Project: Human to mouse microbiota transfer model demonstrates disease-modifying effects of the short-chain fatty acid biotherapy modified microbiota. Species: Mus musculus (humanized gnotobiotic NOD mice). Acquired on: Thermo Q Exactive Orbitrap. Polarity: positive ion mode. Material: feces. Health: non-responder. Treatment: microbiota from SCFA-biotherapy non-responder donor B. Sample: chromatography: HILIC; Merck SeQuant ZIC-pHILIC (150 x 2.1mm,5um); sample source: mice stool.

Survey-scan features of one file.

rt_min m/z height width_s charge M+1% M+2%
4.95 231.171 2.7e7 15 1 16 -
4.95 362.254 1.1e7 7 1 21 -
4.95 405.218 9.2e6 6 1 21 -
4.96 639.324 2.1e7 7 1 39 11
4.98 391.208 1.7e7 14 1 16 -
4.98 425.192 1.4e7 12 - - -
4.99 351.155 7.9e6 15 1 17 -
4.99 302.209 6.0e6 8 1 17 -
5.01 297.144 1.0e7 25 1 17 -
5.02 373.233 1.3e7 17 - - -
5.13 306.149 3.0e7 22 - - -
5.13 349.151 2.6e7 24 1 17 -
5.16 506.280 6.8e6 20 - - -
5.17 377.192 8.9e6 25 1 22 -
5.20 217.155 9.3e6 25 - - -
5.27 211.133 6.5e6 78 1 16 -
5.28 195.123 1.4e7 25 - - -
5.28 439.358 7.7e6 54 - - -
5.39 441.373 9.2e6 54 - - -
5.45 457.368 8.5e6 53 - - -
5.46 203.139 1.1e7 91 - - -
5.60 121.065 6.3e6 87 - - -
5.64 100.076 9.2e7 22 - - -
5.95 231.171 1.0e7 17 - - -
6.02 272.113 6.8e6 39 - - -
6.05 195.123 2.0e7 9 1 9 -
6.05 309.087 6.7e6 25 1 29 -
6.08 114.092 1.3e7 15 1 10 -
6.10 380.134 8.7e6 20 - - -
6.11 342.154 7.2e6 39 - - -
6.13 253.071 6.9e6 94 - - -
6.13 235.108 6.5e6 35 - - -
6.16 255.065 1.8e8 49 1 17 2
6.20 127.039 1.2e7 87 1 9 -
6.22 100.076 1.4e8 33 - - -
6.22 219.087 7.0e6 31 - - -
6.23 212.096 1.1e7 101 - - -
6.23 312.108 6.4e6 62 - - -
6.26 271.082 2.5e8 44 1 13 -
6.26 288.108 5.4e7 92 1 14 2
6.34 563.138 6.2e6 36 1 31 -
6.36 293.063 3.5e7 58 1 16 2
6.39 100.076 1.6e8 16 1 7 -
6.57 100.076 1.6e8 42 - - -
6.92 123.055 3.5e7 81 - - -
7.49 340.260 2.2e7 14 2 45 -
7.53 426.322 7.9e6 7 1 26 -
7.58 453.344 1.6e8 6 1 28 5
7.58 679.512 8.6e7 6 1 43 9
7.58 227.176 4.4e7 7 1 14 -
7.58 470.371 3.2e7 6 1 27 4
7.58 696.539 1.2e7 6 1 41 11
7.58 387.249 7.8e6 6 1 17 -
7.59 306.149 1.8e7 8 - - -
7.59 309.087 1.8e7 10 - - -
7.59 475.326 1.1e7 6 1 25 -
7.59 496.341 1.1e7 7 1 29 -
7.59 425.193 8.6e6 12 - - -
7.59 391.208 8.4e6 11 1 27 -
7.59 639.325 7.7e6 12 - - -
7.59 235.108 6.3e6 7 - - -
7.61 380.134 8.2e6 9 1 21 -
7.61 225.124 7.2e6 10 - - -
7.62 271.082 2.3e8 8 1 13 -
7.62 288.108 5.3e7 10 1 13 -
7.62 440.278 2.8e7 5 1 21 -
7.62 342.155 1.9e7 7 1 20 -
7.62 454.295 1.5e7 6 1 25 -
7.62 127.039 1.4e7 6 - - -
7.62 312.108 1.2e7 6 - - -
7.62 473.214 7.5e6 6 - - -
7.62 426.263 7.5e6 5 - - -
7.62 302.306 7.4e6 6 - - -
7.62 352.139 7.3e6 6 - - -
7.62 397.113 6.2e6 15 - - -
7.64 160.097 1.1e8 5 1 8 -
7.64 123.056 9.7e7 5 1 6 -
7.64 303.134 3.7e7 7 1 24 -
7.64 154.098 3.5e7 5 1 7 -
7.64 235.120 3.0e7 5 1 9 18
7.64 344.280 2.8e7 5 1 20 -
7.64 382.150 2.4e7 6 1 19 -
7.64 297.181 1.6e7 5 1 15 -
7.64 142.087 1.2e7 5 - - -
7.64 246.134 1.1e7 14 - - -
7.64 312.144 9.8e6 5 - - -
7.64 591.319 8.9e6 5 1 40 -
7.64 288.290 8.3e6 14 1 26 -
7.64 231.171 8.1e6 5 - - -
7.64 168.114 7.5e6 5 - - -
7.64 324.143 7.3e6 11 - - -
7.64 294.098 6.6e6 6 - - -
7.64 326.159 6.6e6 6 - - -
7.64 236.093 6.5e6 8 - - -
7.65 349.152 2.1e7 8 - - -
7.65 273.182 1.4e7 8 - - -
7.65 226.119 7.4e6 8 - - -
7.65 468.308 7.2e6 6 1 27 -
7.65 310.148 6.3e6 7 - - -
7.65 283.166 6.1e6 7 - - -
7.67 246.171 1.5e7 8 1 14 -
7.68 203.140 5.4e7 9 1 11 -
7.68 377.193 7.8e6 9 1 21 -
7.70 273.098 5.9e7 10 1 13 2
7.70 334.165 1.1e7 5 - - -
7.70 211.134 7.3e6 6 - - -
7.70 332.184 7.2e6 11 1 22 -
7.70 218.093 6.3e6 7 - - -
7.71 233.150 1.6e7 20 - - -
7.71 254.103 1.5e7 50 1 13 -
7.74 506.279 2.0e7 11 1 26 8
7.74 255.146 1.0e7 8 1 13 -
7.74 408.311 8.9e6 9 1 27 -
7.74 285.144 6.9e6 10 - - -
7.74 238.119 6.0e6 10 - - -
7.76 116.071 3.1e7 9 1 6 -
7.76 222.088 2.3e7 10 1 11 -
7.76 180.066 1.5e7 11 1 11 -
7.77 229.155 1.1e7 25 - - -
7.77 199.108 9.8e6 15 1 12 -
7.79 251.103 7.1e6 15 - - -
7.83 258.109 6.8e7 13 1 10 -
7.83 244.119 1.2e7 66 - - -
7.83 271.061 8.4e6 35 - - -
7.85 224.103 2.1e7 13 1 12 -
7.86 170.093 8.0e6 11 - - -
7.89 213.087 7.2e6 16 - - -
7.91 450.161 3.3e7 17 1 20 -
7.91 240.124 9.3e6 34 - - -
7.92 124.040 1.6e8 15 - - -
7.92 253.119 1.5e7 20 1 13 -
7.92 288.144 7.2e6 31 - - -
7.92 455.117 6.8e6 16 1 23 -
7.94 351.168 8.7e6 18 1 18 -
7.97 241.071 1.8e7 15 - - -
7.98 230.103 6.7e7 24 1 11 -
7.98 125.043 1.1e7 15 - - -
8.03 243.134 2.5e7 18 1 14 3
8.06 214.048 1.7e7 14 - - -
8.07 192.066 2.6e8 14 1 11 1
8.07 146.060 9.1e7 14 1 11 -
8.09 174.055 2.4e7 13 1 11 -
8.10 190.108 1.1e7 30 1 10 -
8.10 239.139 7.3e6 17 1 14 -
8.12 213.124 8.2e6 16 1 13 -
8.14 186.124 6.1e7 13 1 9 -
8.14 212.104 1.9e7 45 1 10 -
8.17 155.082 7.4e6 22 - - -
8.18 615.404 1.6e7 24 1 42 13
8.18 250.108 1.2e7 15 - - -
8.18 248.092 1.1e7 14 1 16 -
8.18 186.077 1.0e7 20 1 10 -
8.20 227.103 2.6e7 48 - - -
8.20 185.093 1.2e7 14 1 13 -
8.20 256.130 8.0e6 24 1 11 -
8.20 204.087 6.5e6 15 - - -
8.20 313.119 6.4e6 16 - - -
8.21 189.124 2.4e7 52 - - -
8.23 219.134 1.8e7 62 - - -
8.29 178.090 1.2e7 15 1 9 -
8.29 176.092 8.3e6 17 - - -
8.29 252.110 8.1e6 15 - - -
8.29 113.071 6.6e6 13 - - -
8.30 242.114 1.4e7 73 1 11 -
8.30 160.134 8.3e6 17 - - -
8.36 170.082 1.2e7 63 - - -
8.36 311.103 8.4e6 16 - - -
8.38 219.087 1.4e7 15 1 7 -
8.39 218.103 1.1e7 31 1 11 -
8.44 260.161 1.3e7 55 - - -
8.44 401.115 6.6e6 14 - - -
8.45 283.141 1.1e7 21 - - -
8.50 252.087 6.3e6 57 - - -
8.51 248.114 1.4e7 33 - - -
8.53 270.097 2.8e7 20 1 11 -
8.54 238.071 7.9e6 15 1 14 -
8.56 234.099 1.5e7 17 - - -
8.56 192.089 1.5e7 16 - - -
8.59 116.071 1.8e8 14 1 6 1
8.59 250.119 8.1e6 17 - - -
8.59 194.082 6.4e6 33 1 13 -
8.60 328.139 1.7e7 24 1 21 -
8.60 375.193 1.5e7 17 1 21 -
8.60 134.081 9.2e6 16 - - -
8.62 190.050 1.1e7 15 1 11 -
8.63 264.134 6.4e6 17 - - -
8.65 319.129 1.5e7 28 - - -
8.69 220.119 1.6e7 39 - - -
8.69 204.124 1.1e7 44 - - -
8.74 286.141 1.7e7 53 - - -
8.76 229.119 4.3e7 21 - - -
8.76 175.083 7.9e6 12 - - -
8.77 196.098 7.0e6 52 - - -
8.80 238.108 8.2e6 27 1 11 -
8.82 349.161 1.4e7 52 - - -
8.82 256.118 1.0e7 64 - - -
8.83 450.161 1.5e7 15 1 20 -
8.83 172.097 1.1e7 26 1 12 -
8.88 272.113 4.2e7 20 1 12 -
8.88 285.157 1.0e7 57 1 12 15
8.88 236.092 7.0e6 33 - - -
8.89 222.116 4.1e7 15 1 10 -
8.91 257.113 1.2e7 18 - - -
8.95 300.120 8.4e6 16 - - -
8.97 190.108 1.1e7 24 1 10 -
8.98 227.140 6.5e6 25 - - -
9.01 269.113 1.5e7 33 1 12 -
9.01 130.159 6.7e6 45 - - -
9.06 230.049 1.1e7 19 - - -
9.06 269.125 1.1e7 16 - - -
9.07 384.178 6.9e6 27 1 27 -
9.09 230.150 6.8e6 16 - - -
9.09 308.197 6.2e6 25 1 20 -
9.10 246.088 8.0e6 16 - - -
9.12 264.098 3.7e7 18 1 13 -
9.13 290.124 1.5e7 69 - - -
9.16 258.145 1.4e7 18 1 13 -
9.18 180.102 1.2e8 15 1 11 1
9.18 379.171 6.9e6 39 - - -
9.21 236.078 7.6e6 18 - - -
9.22 171.077 1.4e8 14 1 7 1
9.24 214.108 1.2e7 32 - - -
9.24 150.113 6.6e6 17 - - -
9.25 228.086 6.6e6 47 - - -
9.27 231.085 7.5e6 24 - - -
9.27 322.143 6.0e6 16 - - -
9.28 616.188 1.1e7 65 1 33 -
9.30 136.062 2.7e7 15 1 7 -
9.30 188.092 2.5e7 26 - - -
9.30 237.085 1.4e7 17 - - -
9.30 140.071 8.0e6 19 - - -
9.31 215.103 1.6e8 28 1 10 1
9.31 137.046 3.6e7 15 1 6 -
9.31 271.129 1.1e7 23 - - -
9.33 238.119 1.9e7 19 - - -
9.36 240.098 1.9e7 21 - - -
9.36 176.092 8.2e6 56 - - -
9.38 294.155 4.8e7 25 1 14 -
9.38 242.103 1.6e7 30 1 12 -
9.38 208.064 1.5e7 45 - - -
9.38 268.118 8.7e6 39 - - -
9.38 326.123 6.0e6 55 1 19 -
9.39 373.234 7.5e6 50 - - -
9.42 273.145 2.2e7 23 1 13 -
9.45 146.081 1.2e7 15 1 10 -
9.45 342.155 8.1e6 22 - - -
9.45 278.089 7.4e6 17 1 13 -
9.51 216.135 9.4e6 16 1 10 -
9.53 146.118 2.9e7 22 1 10 -
9.56 258.109 5.1e7 18 1 11 -
9.57 166.073 2.6e7 15 1 7 -
9.57 174.077 1.5e7 43 1 11 -
9.57 114.066 1.1e7 15 - - -
9.57 325.152 1.1e7 43 - - -
9.57 281.150 1.0e7 14 1 16 -
9.63 206.103 4.7e7 18 1 10 -
9.66 200.104 1.4e7 26 1 9 -
9.68 256.082 2.0e7 21 - - -
9.68 246.145 6.8e6 36 - - -
9.77 174.113 9.9e6 18 1 11 -
9.78 271.141 1.1e8 43 1 12 -
9.78 287.124 1.0e7 44 - - -
9.78 265.191 6.9e6 28 1 19 -
9.78 248.150 6.5e6 26 - - -
9.80 190.108 1.6e7 49 1 11 -
9.86 286.128 7.3e6 24 - - -
9.91 166.087 3.8e8 15 1 10 1
9.92 120.081 1.1e8 15 1 8 -
9.92 186.088 2.8e7 16 1 8 -
9.92 176.114 1.8e7 14 - - -
9.92 217.119 1.1e7 25 1 12 -
9.92 158.093 7.2e6 21 - - -
9.97 369.166 2.3e7 15 - - -
9.98 255.134 5.5e7 17 1 13 1
9.98 233.150 1.5e7 14 1 12 -
9.98 312.111 9.7e6 17 - - -
10.00 237.124 2.2e7 15 1 13 -
10.03 267.134 2.8e7 12 1 16 -
10.03 200.092 1.9e7 21 - - -
10.04 226.039 8.1e6 14 - - -
10.09 209.012 6.8e6 15 - - -
10.13 184.097 6.5e6 16 1 15 -
10.15 259.129 2.0e7 19 1 11 -
10.15 334.093 6.8e6 15 - - -
10.19 137.046 7.1e7 14 1 6 -
10.19 296.134 1.1e7 26 - - -
10.21 226.108 9.2e6 49 - - -
10.21 204.119 6.4e6 14 - - -
10.24 112.051 4.2e7 15 1 5 -
10.24 230.114 2.2e7 26 - - -
10.24 228.098 1.9e7 16 1 9 -
10.25 296.150 1.1e7 16 - - -
10.25 196.098 9.9e6 15 - - -
10.25 275.197 9.8e6 15 1 15 -
10.27 284.136 6.4e6 13 - - -
10.33 204.067 1.0e7 28 - - -
10.33 223.072 7.9e6 14 - - -
10.34 174.022 4.1e7 14 1 7 6
10.34 244.118 8.2e6 23 - - -
10.34 365.156 8.2e6 35 - - -
10.38 255.146 9.4e6 15 1 10 -
10.38 286.141 6.2e6 21 - - -
10.41 204.080 2.2e7 9 - - -
10.42 299.124 1.1e7 25 1 14 -
10.44 319.139 9.7e6 10 - - -
10.45 140.071 2.5e7 18 1 9 -
10.47 160.074 1.4e7 12 2 16 -
10.47 285.108 6.3e6 16 - - -
10.48 132.102 3.0e8 15 1 6 -
10.48 467.251 6.1e6 14 1 29 -
10.50 86.096 1.2e7 14 1 9 -
10.51 144.102 1.5e7 21 1 9 -
10.53 254.114 5.9e7 16 - - -
10.53 139.119 1.9e7 17 - - -
10.53 227.073 1.5e7 36 1 17 -
10.53 366.166 9.0e6 15 - - -
10.53 204.123 8.2e6 12 - - -
10.54 335.182 9.6e7 15 1 16 3
10.54 315.167 3.7e7 16 1 13 -
10.54 342.198 1.0e7 15 - - -
10.54 210.088 6.1e6 26 - - -
10.56 262.129 1.2e7 44 1 14 -
10.57 226.069 1.8e8 36 - - -
10.57 186.077 1.6e8 30 1 9 1
10.57 280.140 4.2e7 24 1 12 -
10.57 130.050 9.4e6 33 1 8 -
10.57 255.118 7.5e6 15 - - -
10.57 162.113 6.8e6 19 - - -
10.59 204.087 1.4e9 35 1 9 1
10.59 429.148 3.3e7 28 1 21 4
10.59 342.139 9.0e6 20 - - -
10.59 228.051 8.3e6 17 1 11 -
10.60 168.066 2.4e7 15 1 9 -
10.60 234.099 1.5e7 27 1 9 18
10.62 204.107 1.1e7 30 - - -
10.62 192.139 9.1e6 53 1 23 -
10.62 141.066 6.8e6 13 - - -
10.68 308.134 7.7e6 24 - - -
10.68 189.087 7.5e6 30 - - -
10.69 297.145 1.5e7 15 1 18 -
10.74 343.162 1.8e7 18 - - -
10.74 162.076 7.1e6 19 - - -
10.75 182.082 5.1e7 12 1 9 -
10.75 367.150 8.4e6 27 - - -
10.77 303.180 6.9e6 12 - - -
10.78 437.096 7.3e6 10 1 27 -
10.80 208.061 5.5e8 15 1 11 1
10.80 162.055 1.1e8 15 1 9 -
10.80 190.050 2.9e7 15 1 11 -
10.80 232.119 8.6e6 38 - - -
10.81 230.043 5.4e7 15 1 11 -
10.81 360.165 8.1e6 21 - - -
10.84 453.235 6.4e6 13 1 28 -
10.86 137.046 6.7e7 15 1 6 -
10.88 130.087 5.1e7 15 1 7 -
10.88 269.088 5.0e7 15 - - -
10.88 274.140 3.7e7 20 - - -
10.88 291.071 9.9e6 15 - - -
10.88 301.090 8.6e6 36 - - -
10.89 217.119 6.4e6 26 - - -
10.91 218.103 1.4e7 40 1 13 -
10.91 339.155 1.1e7 23 1 23 -
10.92 307.141 3.6e7 18 1 10 -
10.92 152.057 1.1e7 16 1 9 -
10.92 182.093 1.1e7 15 1 13 -
10.92 255.134 7.9e6 22 - - -
10.95 399.176 8.5e6 24 1 37 -
10.97 301.151 2.7e7 35 1 13 -
11.00 198.077 1.5e7 17 1 10 -
11.01 132.102 1.2e8 16 1 7 -
11.01 230.103 9.2e6 62 - - -
11.01 216.087 8.4e6 28 - - -
11.03 288.108 1.9e7 29 - - -
11.03 258.109 1.2e7 32 1 9 -
11.03 139.119 1.2e7 17 - - -
11.03 86.097 8.0e6 15 - - -
11.03 375.192 6.3e6 16 - - -
11.04 184.061 8.7e6 34 - - -
11.07 174.124 7.1e6 15 - - -
11.10 161.092 5.7e7 15 1 7 -
11.10 303.155 9.7e6 18 - - -
11.12 173.093 1.3e7 16 - - -
11.12 236.092 9.1e6 18 - - -
11.18 118.086 1.8e8 22 1 6 -
11.18 139.051 1.9e7 21 - - -
11.19 289.140 1.6e8 17 1 13 2
11.19 311.122 4.3e7 19 - - -
11.19 297.145 6.0e6 14 1 17 -
11.22 224.078 6.0e7 16 - - -
11.24 160.097 8.3e6 18 - - -
11.27 219.135 2.6e7 14 - - -
11.27 154.050 1.2e7 13 1 6 -
11.27 160.061 8.9e6 23 1 9 -
11.27 128.071 8.5e6 23 - - -
11.29 260.113 1.3e7 24 1 10 -
11.29 191.103 6.8e6 28 - - -
11.29 144.102 6.4e6 15 - - -
11.32 268.105 1.5e7 36 - - -
11.32 228.087 7.1e6 18 - - -
11.36 216.098 6.7e6 50 - - -
